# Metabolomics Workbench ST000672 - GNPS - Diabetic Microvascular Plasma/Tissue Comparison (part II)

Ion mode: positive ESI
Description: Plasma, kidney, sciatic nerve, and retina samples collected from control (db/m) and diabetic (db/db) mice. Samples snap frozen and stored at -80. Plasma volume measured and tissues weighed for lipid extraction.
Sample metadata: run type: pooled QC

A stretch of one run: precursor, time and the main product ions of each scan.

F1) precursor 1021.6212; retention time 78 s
520.3408 (100),
544.3404 (16),
1021.6303 (49)

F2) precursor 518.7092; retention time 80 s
104.1061 (13),
146.9818 (20),
184.0691 (33),
184.0823 (8),
313.2802 (18),
319.1932 (16),
455.1814 (100),
455.1975 (19),
456.1807 (35),
459.2393 (48),
473.1936 (12),
496.7727 (28),
501.3889 (8),
502.3136 (13),
516.2165 (12)

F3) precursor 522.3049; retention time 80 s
86.0976 (5),
104.1071 (22),
105.1111 (7),
124.9999 (7),
184.0732 (100),
185.0763 (46),
186.0775 (34),
504.3329 (74),
520.6846 (7)

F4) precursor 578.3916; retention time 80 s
184.0730 (13),
502.3294 (7),
520.3392 (100),
578.3918 (12)

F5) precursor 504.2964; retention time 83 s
121.0645 (1),
133.0855 (3),
248.2041 (1),
291.2432 (1),
292.2329 (2),
293.2360 (2),
332.2877 (3),
337.2593 (1),
360.2116 (2),
361.2123 (5),
361.2668 (2),
362.2681 (1),
363.2831 (23),
445.2314 (4),
486.2854 (12),
486.3603 (1),
487.3530 (22),
504.2975 (100)

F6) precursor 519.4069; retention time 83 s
146.9816 (25),
184.0737 (8),
313.2737 (10),
314.2782 (31),
459.2469 (16),
460.2514 (100),
483.2453 (4),
496.3368 (10),
502.3225 (8)

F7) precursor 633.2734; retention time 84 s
104.1094 (8),
184.0750 (12),
334.1664 (14),
502.3303 (13),
517.2319 (21),
520.3307 (6),
546.3563 (34),
573.2615 (100),
573.2981 (6)

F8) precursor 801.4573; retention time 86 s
104.1064 (3),
334.1548 (3),
407.0252 (1),
459.2495 (3),
465.1970 (2),
470.1613 (4),
483.2562 (9),
502.3148 (2),
517.2422 (5),
518.3167 (14),
519.3135 (5),
520.3317 (2),
520.3482 (7),
542.3116 (25),
543.3119 (4),
568.3317 (8),
573.2593 (17),
801.4686 (100)

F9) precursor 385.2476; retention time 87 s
59.0621 (75),
173.0330 (3),
229.0943 (4),
267.1635 (14),
325.1689 (3),
325.2104 (4),
327.2231 (3),
350.2389 (6),
367.3277 (5),
385.2485 (100)

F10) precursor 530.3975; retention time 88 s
104.1073 (12),
146.9815 (5),
325.2709 (5),
389.2974 (15),
471.2480 (100),
483.2448 (7),
485.3358 (5),
512.3040 (4),
518.3207 (15),
530.4047 (82)

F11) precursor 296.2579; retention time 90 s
84.0793 (9),
88.1159 (6),
127.0919 (14),
149.0223 (63),
166.0086 (15),
169.0949 (7),
184.0176 (14),
205.0868 (17),
205.1112 (7),
209.1692 (11),
213.1579 (5),
237.1293 (10),
254.1521 (8),
278.1731 (11),
279.1583 (4),
279.1710 (16),
279.1886 (6),
296.2562 (100)

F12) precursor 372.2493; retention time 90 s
57.0363 (4),
91.0555 (4),
103.0376 (21),
119.0857 (100),
133.0626 (4),
207.1022 (16),
228.1328 (10),
229.1313 (11),
235.1494 (5),
327.1968 (28),
355.1016 (9),
355.1881 (6),
372.2529 (47)

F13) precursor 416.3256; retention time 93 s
88.1144 (8),
121.0642 (6),
122.0705 (6),
165.0880 (5),
271.1545 (7),
272.1566 (25),
273.1580 (33),
399.3004 (100),
416.3275 (51)

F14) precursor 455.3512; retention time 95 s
59.0636 (10),
283.2735 (4),
313.2709 (15),
314.2775 (100),
327.9797 (6),
437.2853 (30),
455.3455 (60)

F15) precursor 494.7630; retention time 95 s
88.1090 (16),
183.0445 (6),
184.0736 (68),
192.9500 (6),
229.0006 (90),
375.1877 (8),
379.1142 (32),
418.1588 (9),
431.1874 (43),
435.1699 (78),
436.1881 (82),
477.2255 (36),
478.2049 (100),
478.3179 (64)

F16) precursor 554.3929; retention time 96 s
184.0730 (14),
478.3293 (8),
496.3384 (100),
554.3891 (12)

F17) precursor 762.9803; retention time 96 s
104.1072 (6),
184.0731 (1),
313.2786 (1),
316.9479 (1),
478.3323 (3),
485.7746 (2),
496.3434 (2),
510.3470 (1),
515.3129 (7),
515.8287 (1),
534.2850 (1),
555.1823 (1),
614.2714 (1),
760.5464 (1),
761.0536 (1),
762.9804 (100)

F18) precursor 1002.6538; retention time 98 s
459.2497 (2),
496.3394 (13),
518.3215 (7),
991.6705 (44),
992.6730 (10),
1002.6558 (100)

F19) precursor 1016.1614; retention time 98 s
184.0743 (3),
459.2532 (3),
460.2492 (3),
461.2491 (3),
478.3254 (2),
496.3394 (11),
497.3461 (4),
510.3426 (2),
518.3225 (7),
519.3240 (7),
520.3319 (9),
521.3346 (4),
991.6630 (5),
991.6935 (4),
992.6846 (6),
1013.6566 (9),
1014.6403 (8),
1016.1641 (100)

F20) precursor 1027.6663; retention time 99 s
459.2472 (5),
496.3409 (14),
497.3615 (3),
518.3206 (17),
519.3229 (12),
544.3282 (5),
545.3367 (4),
546.3486 (2),
967.5372 (2),
991.6724 (7),
991.7086 (2),
992.6722 (3),
1013.6080 (2),
1013.6553 (15),
1014.6400 (5),
1014.6730 (9),
1015.6697 (4),
1027.6603 (100)

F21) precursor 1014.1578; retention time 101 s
459.2476 (29),
460.2515 (9),
518.3208 (100),
519.3225 (52),
1014.1503 (28)

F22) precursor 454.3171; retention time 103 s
282.2796 (8),
313.2746 (100),
393.2404 (8),
436.2840 (36)

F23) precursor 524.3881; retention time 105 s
86.0978 (5),
104.1076 (22),
105.1104 (7),
125.0001 (6),
184.0732 (100),
185.0759 (46),
186.0783 (30),
326.9672 (7),
341.2976 (6),
506.3509 (70),
522.6888 (6)

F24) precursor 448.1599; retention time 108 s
252.9523 (7),
268.9781 (100),
286.9879 (38),
304.9978 (6),
326.9710 (5),
329.0399 (6),
347.0511 (5),
371.0856 (18),
389.0935 (6),
389.2665 (6),
431.1363 (20)

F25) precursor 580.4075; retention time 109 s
184.0724 (13),
504.3475 (7),
522.3551 (100),
580.4100 (14)

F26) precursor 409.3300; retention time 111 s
71.0887 (5),
145.0981 (4),
151.0751 (8),
163.0788 (5),
165.0902 (8),
177.0908 (11),
179.1036 (7),
191.1048 (9),
251.1604 (5),
293.2105 (4),
307.2245 (6),
321.2442 (7),
327.9670 (7),
349.1729 (7),
365.2088 (6),
373.3156 (4),
391.3333 (6),
409.3333 (100)

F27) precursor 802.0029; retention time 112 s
104.1101 (5),
118.9294 (1),
485.2616 (4),
485.2709 (2),
504.3350 (6),
518.3107 (3),
519.3217 (4),
522.3415 (7),
528.3635 (12),
544.3412 (11),
742.4001 (9),
784.4769 (1),
802.0021 (100)

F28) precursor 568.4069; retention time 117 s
184.0737 (13),
492.3456 (8),
510.3571 (100),
568.4083 (12)

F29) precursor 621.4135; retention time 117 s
88.1173 (3),
100.1126 (3),
104.1086 (3),
184.0739 (6),
446.2043 (2),
451.2676 (1),
502.2532 (2),
504.2702 (2),
504.3336 (2),
505.2860 (3),
517.1824 (2),
522.3552 (20),
538.2543 (2),
561.2966 (8),
561.3228 (7),
561.3839 (2),
562.2962 (5),
621.4058 (100)

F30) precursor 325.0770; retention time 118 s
192.9825 (21),
236.9512 (39),
250.9640 (5),
252.9834 (100),
254.9764 (16),
268.9781 (4),
325.0772 (25)

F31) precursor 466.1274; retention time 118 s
207.0327 (53),
209.0446 (28),
223.0604 (42),
267.0042 (44),
281.0478 (100),
282.0533 (38),
283.0368 (43),
297.1014 (22),
341.0109 (31),
355.0777 (69),
358.0573 (27),
370.9236 (22),
386.9640 (33),
386.9827 (81),
429.0923 (83),
431.0888 (29),
449.1321 (24),
466.1294 (27)

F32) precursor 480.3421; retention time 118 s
149.0450 (10),
167.0548 (5),
207.0319 (44),
223.0630 (67),
265.0175 (6),
266.9989 (13),
281.0507 (100),
297.0823 (44),
341.0183 (7),
355.0689 (34),
371.1017 (38),
429.0901 (5),
445.1203 (15),
463.1298 (42),
480.3437 (14)

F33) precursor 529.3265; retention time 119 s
104.1077 (9),
162.9440 (2),
184.0698 (1),
240.0964 (1),
268.9794 (3),
327.2899 (4),
341.0720 (2),
389.9665 (2),
433.2065 (4),
433.2689 (1),
445.2002 (5),
447.9668 (5),
470.2852 (2),
489.2249 (2),
492.2758 (3),
492.3470 (13),
499.7929 (5),
529.3290 (100)

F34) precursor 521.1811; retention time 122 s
59.0634 (83),
104.1096 (5),
184.0705 (100),
185.0684 (8),
185.0866 (12),
327.2951 (27),
401.1890 (6),
460.9648 (13),
473.2664 (53),
492.3418 (30),
503.3152 (41),
504.2509 (75),
510.3411 (31),
510.3595 (27),
510.3868 (27)

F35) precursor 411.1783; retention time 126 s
133.0638 (15),
133.0755 (7),
252.9462 (13),
252.9822 (20),
268.9799 (43),
277.1079 (4),
295.1975 (15),
310.1710 (100),
328.1700 (8),
351.1522 (9),
351.1984 (32),
351.2267 (30),
369.0991 (5),
370.2276 (26),
411.1797 (81)

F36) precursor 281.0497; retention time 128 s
73.0485 (4),
98.9774 (2),
151.0350 (2),
160.9935 (2),
190.9978 (4),
192.9871 (2),
205.0159 (7),
207.0319 (5),
248.9888 (33),
252.9819 (2),
263.2405 (3),
265.0219 (32),
265.3009 (2),
281.0515 (100)

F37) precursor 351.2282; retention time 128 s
143.1544 (4),
148.0120 (5),
185.0344 (5),
268.2321 (5),
310.1710 (100),
334.3001 (8)

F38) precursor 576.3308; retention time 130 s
119.0843 (26),
133.0644 (5),
263.1293 (9),
307.1158 (3),
397.2041 (9),
531.2712 (68),
576.3311 (100)

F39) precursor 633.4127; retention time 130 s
102.1281 (11),
377.1945 (6),
573.4152 (100)

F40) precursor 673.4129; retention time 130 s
143.1159 (44),
143.1532 (91),
281.1651 (12),
295.1954 (38),
296.1978 (28),
297.1975 (24),
343.1902 (34),
377.2753 (20),
417.2236 (13),
490.3702 (23),
548.0138 (33),
552.4434 (63),
553.4432 (100),
611.5045 (12),
613.4609 (67),
613.5044 (18),
614.3484 (25),
614.3873 (12)

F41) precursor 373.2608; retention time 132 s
67.0553 (6),
81.0713 (8),
95.0877 (6),
109.1016 (5),
162.1365 (5),
176.1516 (6),
245.2285 (11),
246.2297 (50),
263.2366 (18),
264.2407 (87),
268.9781 (5),
295.1953 (11),
338.2775 (100),
356.2871 (69)

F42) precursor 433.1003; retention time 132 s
270.9653 (7),
312.9832 (23),
326.9660 (100),
328.9818 (13),
330.9941 (13),
351.2049 (5),
372.9618 (15),
386.9636 (20),
391.0490 (5),
433.0962 (15)

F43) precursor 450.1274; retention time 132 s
312.9863 (14),
326.9665 (100),
328.9792 (7),
330.9999 (5),
433.1044 (12),
450.1301 (6)

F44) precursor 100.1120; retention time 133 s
53.0417 (4),
55.0572 (100),
83.0873 (83),
100.1148 (81)

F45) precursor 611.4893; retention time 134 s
184.0724 (19),
281.1792 (5),
295.1964 (100),
355.2133 (6),
524.3711 (75),
551.4355 (83)

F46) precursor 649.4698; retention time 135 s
319.1936 (56),
393.2283 (18),
649.4689 (100)

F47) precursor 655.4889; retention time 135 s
184.0766 (11),
279.2192 (11),
301.0783 (7),
301.2120 (96),
339.2505 (13),
377.2652 (85),
399.2327 (5),
399.2414 (7),
524.3690 (13),
535.4674 (10),
582.2483 (10),
595.3387 (5),
595.4117 (9),
595.4637 (6),
595.5158 (23),
613.5228 (7),
638.3048 (5),
655.4905 (100)

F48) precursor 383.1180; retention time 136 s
119.0851 (11),
224.9153 (5),
252.9479 (39),
252.9829 (33),
268.9785 (100),
270.9921 (5),
280.9586 (6),
323.0654 (6),
341.0751 (9),
383.1184 (29)

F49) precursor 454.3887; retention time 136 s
83.0874 (7),
100.1127 (78),
312.9571 (12),
319.1964 (22),
320.1967 (100),
328.9589 (8),
330.9667 (4),
332.9782 (5),
377.0456 (5),
394.2335 (21),
413.2686 (17),
437.1037 (7),
454.3926 (60)

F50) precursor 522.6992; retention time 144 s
104.1188 (13),
136.9301 (5),
184.0762 (100),
258.1170 (7),
339.2878 (9),
403.9655 (6),
459.2055 (20),
491.7991 (31),
492.2885 (7),
492.3135 (17),
504.3516 (24),
506.3549 (21)

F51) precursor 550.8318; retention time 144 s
86.1026 (3),
104.1093 (12),
125.0021 (3),
184.0732 (27),
338.2029 (4),
341.3030 (7),
414.1735 (6),
444.1990 (3),
447.2943 (6),
462.1812 (9),
506.3588 (54),
507.3549 (10),
518.2162 (2),
521.2700 (24),
522.2864 (4),
532.3820 (5),
550.8337 (100)

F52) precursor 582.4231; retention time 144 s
184.0732 (12),
506.3606 (8),
524.3708 (100),
582.4233 (11)

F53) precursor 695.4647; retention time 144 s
59.0635 (5),
104.1077 (10),
203.0076 (5),
546.3441 (4),
554.3330 (100),
554.8369 (39),
562.3198 (5),
580.5350 (7),
605.1895 (10),
661.2228 (4),
664.2790 (8),
695.4635 (30)

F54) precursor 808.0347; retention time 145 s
487.2767 (27),
546.3528 (100),
547.3611 (12),
808.0271 (23)

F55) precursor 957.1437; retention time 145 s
104.1092 (10),
487.2757 (18),
546.3512 (77),
547.3618 (11),
786.4631 (3),
816.0046 (17),
816.0432 (3),
816.5281 (14),
901.4528 (8),
902.4620 (5),
945.4667 (5),
957.1415 (100)

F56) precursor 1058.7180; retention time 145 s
524.3746 (8),
546.3491 (5),
1047.7355 (28),
1048.7175 (2),
1048.7469 (2),
1055.3368 (2),
1058.7185 (100)

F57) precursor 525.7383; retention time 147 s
86.0983 (5),
104.1084 (21),
105.1115 (6),
125.0005 (9),
184.0741 (100),
185.0771 (28),
342.3096 (6),
507.3643 (55),
523.7036 (4)

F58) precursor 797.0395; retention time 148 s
104.1081 (5),
184.0733 (7),
487.2799 (20),
506.3633 (8),
524.3707 (82),
525.3749 (10),
546.3520 (100),
547.3531 (11),
797.0367 (52)

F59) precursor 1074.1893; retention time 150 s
104.1091 (1),
184.0773 (2),
506.3673 (1),
524.3731 (7),
532.3682 (1),
546.3398 (2),
546.3627 (2),
547.3383 (2),
547.3793 (1),
548.3673 (1),
550.3774 (1),
550.3941 (1),
551.3751 (1),
983.6406 (1),
997.5536 (1),
1047.7354 (3),
1056.6827 (2),
1074.1985 (100)

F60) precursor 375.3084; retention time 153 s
252.9443 (16),
256.9669 (77),
270.9734 (100),
272.9963 (50),
282.0544 (43),
292.2438 (13),
312.9796 (62),
314.9972 (52),
315.0388 (13),
326.9698 (89),
328.9423 (14),
328.9605 (75),
328.9826 (23),
330.9882 (14),
340.2903 (69),
357.2890 (19),
357.3117 (14),
358.3055 (77)

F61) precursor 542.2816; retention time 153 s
100.1150 (39),
268.9803 (16),
312.9884 (31),
326.9622 (31),
372.9860 (42),
386.9706 (44),
387.9794 (22),
388.9349 (22),
388.9702 (40),
400.9822 (33),
402.9912 (16),
403.0154 (24),
404.9931 (17),
433.0259 (26),
462.9397 (14),
465.0533 (34),
520.9756 (14),
542.2819 (100)

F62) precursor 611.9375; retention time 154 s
184.0716 (5),
295.1945 (12),
446.8010 (100),
447.3001 (15),
459.2086 (8),
478.3391 (7),
506.3587 (28),
524.3649 (23),
611.9372 (9)

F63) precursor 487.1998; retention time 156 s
59.0637 (14),
97.1022 (13),
268.9778 (73),
268.9972 (14),
271.0163 (11),
285.0059 (9),
286.9857 (7),
295.1965 (67),
299.0252 (17),
313.0513 (5),
326.9694 (15),
359.0830 (5),
427.1469 (6),
429.2117 (6),
429.2561 (100),
469.1970 (15),
470.1835 (9),
487.2065 (9)

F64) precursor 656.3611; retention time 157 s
527.1859 (8),
582.2457 (9),
583.2483 (35),
639.3103 (100)

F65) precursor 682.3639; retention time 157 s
393.0841 (1),
525.1760 (2),
581.2436 (12),
637.3040 (21),
682.3629 (100)

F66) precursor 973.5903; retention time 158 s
337.2924 (15),
581.2421 (20),
582.2445 (15),
583.2472 (5),
637.3051 (100),
638.3084 (95),
639.3102 (33),
643.3121 (42),
654.3322 (25),
655.3351 (24),
656.3371 (8),
973.5887 (98)

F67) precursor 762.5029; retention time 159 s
295.1948 (19),
369.2310 (7),
432.2267 (66),
625.4724 (3),
699.5089 (5),
700.5093 (4),
762.5067 (100)

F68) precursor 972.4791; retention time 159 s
581.2430 (17),
637.3060 (100),
638.3102 (16),
654.3332 (28),
655.3333 (5),
972.4811 (15)

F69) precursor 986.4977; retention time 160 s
581.2395 (20),
582.2484 (11),
583.2527 (8),
637.3050 (76),
638.3090 (100),
639.3124 (85),
654.3336 (36),
655.3374 (73),
656.2722 (6),
656.3392 (71),
659.2941 (12),
660.3044 (5),
675.2709 (6),
682.3664 (50),
683.3716 (8),
821.4171 (68),
821.9219 (16)

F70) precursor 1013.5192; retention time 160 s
581.2506 (13),
637.3021 (100),
638.3053 (15),
654.3312 (26),
659.2938 (7),
736.4109 (94),
737.4160 (15),
1013.5238 (27)

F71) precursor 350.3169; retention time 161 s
239.2385 (6),
240.2413 (5),
241.2436 (12),
259.2549 (6),
313.2736 (8),
314.2777 (7),
315.2808 (100),
333.2881 (73),
350.3177 (13)

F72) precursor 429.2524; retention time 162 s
295.1946 (100),
312.9855 (5),
326.9648 (4),
369.2299 (12),
429.2507 (85)

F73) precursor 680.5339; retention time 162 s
231.1425 (7),
240.2372 (5),
295.1948 (9),
313.2744 (21),
314.2781 (31),
315.2805 (14),
331.2860 (25),
332.2882 (36),
333.2914 (21),
348.3113 (19),
349.3162 (19),
350.2583 (99),
350.3210 (15),
350.7566 (13),
387.2471 (7),
515.3968 (100),
515.8990 (30),
680.5347 (13)

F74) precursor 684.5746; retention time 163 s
353.2664 (98),
354.2706 (100)
